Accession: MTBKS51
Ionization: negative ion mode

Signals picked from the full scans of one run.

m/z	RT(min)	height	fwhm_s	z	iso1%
197.812	10.87	2.7e1	14	-	-
183.015	10.87	1.2e1	14	-	-
151.878	10.87	6.1e0	4	-	-
205.846	10.87	1.2e1	5	-	-
101.935	10.87	1.0e1	4	-	-
207.834	10.88	1.1e1	3	-	-
206.977	10.89	1.7e1	7	-	-
168.837	10.89	1.0e1	4	-	-
199.852	10.90	1.7e1	4	-	-
125.927	10.90	1.4e1	4	-	-
141.869	10.90	1.4e1	14	-	-
174.830	10.91	1.1e1	10	-	-
160.847	10.92	2.3e1	3	-	-
272.789	10.92	6.1e0	4	-	-
177.843	10.92	4.1e0	6	-	-
168.981	10.93	5.1e0	4	-	-
217.857	10.94	8.6e0	6	-	-
127.871	10.95	2.5e1	10	-	-
195.812	10.96	2.3e1	23	-	-
103.923	10.96	1.2e1	6	-	-
143.990	10.96	5.1e0	3	-	-
101.945	10.97	7.1e0	3	-	-
162.838	10.98	2.5e1	7	-	-
143.869	10.98	8.9e0	6	-	-
127.938	10.98	3.0e0	4	-	-
118.929	10.98	7.5e0	6	-	-
209.829	10.99	4.1e0	5	-	-
197.809	11.00	2.8e1	6	-	-
206.972	11.00	1.4e1	6	-	-
151.876	11.00	7.0e0	3	-	-
126.884	11.00	4.0e0	4	-	-
172.833	11.01	2.0e1	3	-	-
218.872	11.01	8.1e0	5	-	-
100.930	11.03	2.9e1	7	-	-
134.893	11.03	2.8e1	15	-	-
159.870	11.03	1.1e1	5	-	-
134.992	11.03	8.1e0	5	-	-
162.989	11.04	1.0e1	8	-	-
217.853	11.04	6.1e0	5	-	-
122.896	11.04	6.1e0	3	-	-
